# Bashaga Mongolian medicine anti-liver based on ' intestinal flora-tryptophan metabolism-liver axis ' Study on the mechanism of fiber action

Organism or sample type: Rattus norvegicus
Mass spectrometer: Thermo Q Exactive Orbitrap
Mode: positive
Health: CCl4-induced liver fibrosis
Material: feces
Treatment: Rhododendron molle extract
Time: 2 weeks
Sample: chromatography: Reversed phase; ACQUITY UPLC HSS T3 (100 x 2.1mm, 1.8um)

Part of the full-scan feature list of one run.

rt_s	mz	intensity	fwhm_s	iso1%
377	243.1744	4.9e5	13	-
377	435.3241	4.9e5	11	-
377	804.4573	4.4e5	19	-
377	219.1379	4.4e5	13	-
377	441.2246	4.2e5	11	-
377	410.2179	4.2e5	11	-
377	529.2717	4.2e5	15	-
377	533.2685	3.6e5	9	-
377	227.6350	3.3e5	13	-
377	319.2267	3.3e5	49	-
377	163.1118	3.1e5	17	-
377	514.3583	3.0e5	24	-
377	274.2740	2.6e5	84	-
377	446.3347	2.1e5	39	-
377	273.1849	2.0e5	24	-
377	519.3128	1.9e5	15	-
380	532.3677	1.0e6	11	-
380	550.4100	9.9e5	9	-
380	296.2947	8.6e5	15	-
380	266.2842	7.8e5	11	-
380	419.3333	6.3e5	17	-
382	314.3052	1.3e6	28	21
382	335.2579	1.1e6	11	-
382	111.5221	5.5e5	45	-
382	398.3261	4.7e5	11	-
382	344.3161	3.4e5	17	-
382	316.2846	2.0e5	15	-
384	328.3209	2.0e6	13	20
384	449.3357	7.7e5	9	-
384	325.2523	7.2e5	13	-
384	200.2275	3.9e5	47	-
384	598.3371	3.8e5	13	-
384	573.3175	3.7e5	13	-
384	370.2951	2.6e5	13	-
384	285.2901	2.5e5	48	-
384	153.0111	2.2e5	45	-
386	298.3105	2.5e6	9	22
386	337.2525	2.2e6	9	29
386	429.2404	1.6e6	9	-
386	247.1406	1.5e6	9	28
386	454.2927	1.3e6	9	-
386	256.1457	1.2e6	9	24
386	582.3425	1.1e6	9	-
386	267.6537	8.5e5	9	-
386	265.1511	8.1e5	9	-
386	421.3179	7.8e5	9	-
386	358.2943	7.2e5	9	-
386	276.6591	7.0e5	6	-
386	327.2683	6.4e5	15	-
386	268.1555	5.1e5	6	-
386	421.3469	4.1e5	9	-
386	299.2371	3.4e5	13	-
386	289.1797	3.1e5	13	-
386	325.3212	3.0e5	9	-
386	453.2993	2.9e5	13	-
386	528.3172	2.7e5	19	-
386	171.0346	2.0e5	45	-
386	428.3584	2.0e5	17	-
386	112.5199	1.9e5	17	-
386	442.3024	1.8e5	15	-
388	439.3569	1.2e6	13	28
388	346.3316	1.2e6	11	-
388	353.2475	5.3e5	11	-
388	104.5074	3.1e5	82	-
388	102.5329	2.5e5	48	-
388	621.3817	1.8e5	9	-
390	452.4211	1.5e6	11	33
390	323.2217	1.3e6	9	-
390	146.0601	9.1e5	15	-
390	616.4265	9.1e5	13	34
390	471.3115	7.2e5	30	-
390	162.0550	6.7e5	15	-
390	527.3846	6.0e5	9	-
390	208.0604	5.4e5	15	-
390	305.2110	4.3e5	15	-
390	190.0500	3.7e5	22	-
390	620.3189	3.5e5	13	-
390	386.3262	3.4e5	15	-
390	305.2475	3.3e5	15	-
390	331.7081	3.3e5	11	-
390	323.2577	2.9e5	17	-
390	161.0962	2.5e5	26	-
390	389.3181	2.4e5	28	-
390	178.9908	1.8e5	22	-
390	172.9565	1.7e5	22	-
393	437.1935	1.9e6	9	28
393	440.2769	1.3e6	9	-
393	390.3214	1.2e6	15	-
393	374.3629	8.1e5	7	-
393	533.2930	6.7e5	13	-
393	103.5081	4.6e5	54	-
393	347.2216	4.0e5	9	-
393	401.3050	3.8e5	7	-
393	196.0170	2.7e5	80	-
393	457.2547	2.3e5	13	-
393	444.3198	2.1e5	28	-
393	603.3630	1.9e5	22	-
393	125.0382	1.8e5	41	-
395	499.3398	8.2e5	15	-
395	451.3207	5.0e5	13	-
395	165.0911	2.6e5	56	-
395	109.0228	2.6e5	48	-
397	584.4306	4.9e5	9	-
397	144.0656	2.9e5	11	-
397	434.3359	2.3e5	15	-
399	424.3422	1.9e6	9	-
399	139.0180	1.7e6	152	-
399	630.4056	1.1e6	11	32
399	448.3246	8.5e5	9	-
399	445.3043	7.0e5	15	27
399	268.2999	6.0e5	13	-
399	281.2952	4.2e5	11	-
399	164.0670	3.9e5	54	-
399	488.3178	3.8e5	15	-
399	171.9848	3.8e5	86	-
399	251.2006	3.7e5	15	-
399	598.3061	3.5e5	15	-
399	302.1856	2.9e5	50	-
399	403.2479	2.9e5	9	-
399	372.2616	2.8e5	19	-
399	401.2683	2.4e5	9	-
399	143.9969	2.0e5	45	-
399	505.3523	1.8e5	13	-
401	455.3155	2.3e6	9	27
401	437.3051	1.4e6	9	-
401	102.5360	1.3e6	88	-
401	219.1380	1.3e6	15	14
401	395.3311	1.2e6	19	36
401	295.1905	7.6e5	9	-
401	485.3258	6.8e5	11	31
401	449.3266	6.3e5	9	-
401	207.1381	5.3e5	17	-
401	227.1795	4.6e5	11	-
401	287.2006	3.8e5	13	-
401	635.3608	3.5e5	15	-
401	700.4104	3.5e5	22	-
401	345.2425	3.0e5	20	-
401	599.3947	2.8e5	17	-
401	153.9934	2.6e5	50	-
401	556.4465	2.5e5	13	-
401	341.3526	2.3e5	9	-
401	414.3083	2.1e5	30	-
401	171.1170	2.1e5	17	-
401	142.9765	2.0e5	37	-
403	542.3171	2.5e6	13	24
403	440.3240	9.1e5	11	-
403	774.4111	8.2e5	15	41
403	405.3118	7.9e5	17	-
403	385.3103	6.2e5	11	-
403	445.2783	5.9e5	11	-
403	779.3665	4.6e5	17	-
403	242.2842	4.4e5	22	-
403	109.5220	3.6e5	58	-
403	261.2215	3.6e5	13	-
403	422.3132	2.2e5	26	-
406	461.3638	2.1e6	11	32
406	314.3053	1.3e6	13	24
406	399.2895	7.8e5	11	-
406	547.2720	6.7e5	11	-
406	207.1745	4.6e5	30	-
406	387.2895	3.9e5	11	-
406	387.2528	2.8e5	15	-
406	225.1484	2.6e5	22	-
406	405.2996	2.5e5	15	-
406	327.2320	1.9e5	11	-
406	112.5197	1.9e5	17	-
408	413.3415	2.3e6	11	33
408	233.1537	2.0e6	11	-
408	300.2897	1.9e6	9	22
408	247.1693	1.8e6	15	-
408	290.1770	1.2e6	6	-
408	377.3203	1.1e6	15	31
408	173.1327	1.1e6	13	-
408	203.1796	1.1e6	13	-
408	251.1642	9.9e5	9	-
408	235.1329	9.4e5	11	-
408	291.1849	7.8e5	9	-
408	665.4595	7.8e5	11	31
408	612.3224	7.6e5	19	28
408	517.3504	7.5e5	28	-
408	358.3316	7.4e5	6	-
408	231.1381	7.4e5	9	-
408	231.1744	7.0e5	15	-
408	300.1902	6.6e5	9	-
408	265.1799	5.4e5	11	-
408	462.2589	5.2e5	9	-
408	494.3246	5.0e5	9	-
408	356.3522	4.8e5	9	-
408	341.2476	3.9e5	13	-
408	452.2770	3.6e5	11	-
408	200.2471	3.5e5	50	-
408	123.0491	3.5e5	48	-
408	422.2662	3.4e5	13	-
408	586.3399	3.3e5	13	-
408	185.1327	3.3e5	13	-
408	259.1694	3.1e5	11	-
408	205.1225	2.9e5	19	-
408	433.2951	2.9e5	15	-
408	359.2583	2.8e5	15	-
408	545.3231	2.5e5	26	-
408	278.1962	2.5e5	73	-
408	477.3211	2.5e5	11	-
408	320.6845	2.5e5	15	-
408	267.2319	2.4e5	15	-
408	617.2776	2.4e5	17	-
408	513.3183	2.3e5	15	-
408	315.2318	2.2e5	13	-
408	245.1536	2.1e5	11	-
408	372.3705	2.1e5	43	-
408	313.2163	2.0e5	11	-
408	157.1014	2.0e5	32	-
408	229.2721	1.9e5	45	-
408	317.2105	1.8e5	15	-
408	201.2349	1.7e5	15	-
410	401.3418	2.2e6	15	25
410	495.3083	1.6e6	6	-
410	427.3210	1.4e6	13	25
410	284.2948	1.2e6	9	-
410	105.0340	1.1e6	6	-
410	408.3112	8.5e5	9	-
410	409.3106	8.2e5	13	36
410	467.2770	6.9e5	19	27
410	313.2736	6.2e5	19	-
410	317.6800	5.3e5	19	49
410	485.2881	4.4e5	17	-
410	200.2278	4.2e5	45	-
410	247.1407	4.1e5	15	-
410	327.2528	3.9e5	22	-
410	472.3132	2.7e5	28	-
410	507.2696	2.4e5	15	-
410	415.2843	2.3e5	13	-
410	195.9937	2.0e5	48	-
410	181.0649	1.8e5	13	-
410	663.4427	1.7e5	9	-
410	514.3215	1.7e5	30	-
412	346.3104	2.9e5	9	-
414	311.6982	2.2e6	17	46
414	326.3781	2.1e6	9	-
414	411.2894	1.2e6	9	-
414	249.1849	1.1e6	11	-
414	419.3519	8.5e5	13	-
414	469.2935	5.5e5	13	-
414	631.3586	4.9e5	28	42
414	353.2474	4.8e5	15	-
414	661.4344	3.9e5	9	-
414	102.0918	3.7e5	90	-
414	158.9862	3.6e5	80	-
414	518.3533	2.8e5	28	-
414	429.3727	2.5e5	30	-
414	367.3358	2.4e5	9	-
414	384.3344	2.2e5	22	-
414	112.5199	2.2e5	15	-
414	457.2947	2.1e5	17	-
414	338.3416	2.1e5	45	-
414	344.2796	2.0e5	9	-
414	862.5001	1.9e5	17	-
416	444.3687	1.0e6	11	-
416	230.0635	6.8e5	6	-
416	463.3417	6.1e5	15	-
416	244.2271	5.5e5	13	-
416	449.2661	5.3e5	17	-
416	128.1436	4.2e5	82	-
416	402.3579	3.7e5	9	-
416	200.2298	3.1e5	32	-
416	467.3145	2.4e5	30	-
416	178.9908	2.0e5	15	-
419	387.3256	7.1e5	9	-
419	118.1230	2.5e5	80	-
421	300.3261	1.6e6	11	22
421	391.3359	1.5e6	11	-
421	277.2162	1.4e6	19	19
421	309.2424	1.1e6	11	-
421	251.1278	1.1e6	9	-
421	325.2373	1.0e6	9	-
421	457.3673	7.7e5	15	32
421	191.1795	7.7e5	19	-
421	181.0145	7.5e5	58	-
421	367.2455	6.9e5	13	-
421	154.0051	6.3e5	56	-
421	111.5412	5.8e5	54	-
421	111.5223	5.4e5	45	-
421	299.2732	4.9e5	9	-
421	307.2267	4.6e5	11	-
421	225.0295	3.5e5	45	-
421	327.2681	3.1e5	17	-
421	183.0100	3.0e5	84	-
421	283.2420	3.0e5	19	-
421	502.2931	2.9e5	13	-
421	172.2060	2.8e5	84	-
421	259.2056	2.6e5	15	-
421	360.7290	2.4e5	28	-
421	291.2320	2.3e5	15	-
421	379.3358	2.2e5	13	-
421	185.0234	2.0e5	45	-
421	372.3197	1.8e5	37	-
421	124.0872	1.7e5	15	-
423	233.1900	1.6e6	9	-
423	193.1589	1.2e6	11	-
423	184.0031	1.0e6	50	-
423	156.9908	9.7e5	86	-
423	337.2368	7.4e5	11	-
423	421.3098	7.1e5	13	-
423	397.3467	6.8e5	15	38
423	429.2612	6.6e5	9	-
423	331.2066	6.2e5	17	46
423	261.2213	6.0e5	9	-
423	301.2527	5.8e5	9	-
423	113.0171	4.8e5	82	-
423	573.3409	4.7e5	9	-
423	393.2616	4.3e5	13	-
423	132.5314	4.1e5	75	-
423	115.9644	3.9e5	80	-
423	277.1800	3.8e5	15	-
423	247.2057	3.8e5	13	-
423	281.2475	3.6e5	13	-
423	245.1899	3.6e5	11	-
423	220.1778	3.4e5	9	-
423	407.2789	3.3e5	26	-
423	674.4677	3.3e5	13	-
423	393.3151	3.0e5	15	-
423	231.2108	3.0e5	30	-
423	120.0258	2.9e5	48	-
423	661.4049	2.6e5	52	-
423	285.2577	2.6e5	9	-
423	207.0175	2.1e5	37	-
423	312.3262	2.0e5	17	-
423	201.9758	2.0e5	45	-
423	398.3137	1.8e5	9	-
423	423.2893	1.8e5	11	-
423	507.3682	1.7e5	24	-
423	125.0964	1.7e5	30	-
425	122.5474	2.1e6	88	-
425	141.9835	1.6e6	88	-
425	131.5337	1.0e6	52	-
425	100.5105	4.0e5	78	-
425	223.9885	3.5e5	82	-
425	263.2370	1.7e5	11	-
427	431.3156	1.4e6	11	-
427	427.2844	4.5e5	11	-
427	381.3486	3.3e5	9	-
429	582.3423	1.8e6	10	-
429	411.3588	1.6e6	13	-
429	205.1588	1.3e6	19	-
429	451.3203	1.2e6	6	-
429	469.3310	1.2e6	11	-
429	487.3410	5.2e5	30	-
429	545.3441	4.6e5	21	-
431	851.6385	2.5e6	8	-
431	478.2924	2.0e6	8	-
431	245.6454	1.8e6	8	-
431	433.3303	1.4e6	10	-
431	268.6616	1.3e6	14	-
431	397.3097	1.1e6	13	-
431	233.1534	9.0e5	12	-
431	688.4471	8.4e5	15	-
431	227.1794	7.0e5	17	-
431	199.1482	6.5e5	12	-
433	843.6345	2.5e6	10	51
433	209.1536	2.5e6	12	-
433	217.1951	2.4e6	10	-
433	433.2880	2.4e6	10	-
433	193.1224	2.3e6	10	-
433	223.1692	2.3e6	12	-
433	237.1848	2.2e6	10	-
433	229.1586	2.1e6	10	-
433	109.1014	2.1e6	10	-
433	358.3311	2.1e6	10	-
433	146.0600	2.0e6	12	-
433	189.1274	1.9e6	10	-
433	117.0702	1.8e6	8	-
433	211.1481	1.8e6	8	-
433	829.5553	1.8e6	10	-
433	620.2979	1.7e6	8	-
433	286.2560	1.7e6	12	-
433	192.0655	1.7e6	12	-
433	115.0545	1.3e6	8	-
433	135.0805	1.3e6	10	-
433	311.2732	1.3e6	10	-
433	843.5097	1.3e6	6	-
433	169.1223	1.3e6	10	-
433	203.1430	1.3e6	12	-
433	153.0910	1.2e6	8	-
433	151.1117	1.2e6	10	-
433	155.1066	1.2e6	10	-
433	273.1848	8.9e5	8	-
433	157.1012	6.7e5	10	-
433	371.3263	4.9e5	17	-
433	171.1169	4.2e5	10	-
433	447.3469	4.1e5	17	-
436	257.2262	2.4e6	10	14
436	804.5641	2.4e6	8	71
436	838.5033	2.0e6	8	-
436	241.1948	1.9e6	10	-
436	225.1637	1.8e6	8	-
436	289.2160	1.7e6	10	-
436	315.2317	1.7e6	10	-
436	163.1117	1.7e6	8	-
436	196.3954	1.5e6	8	-
436	175.1118	1.4e6	8	-
436	834.5084	1.4e6	8	42
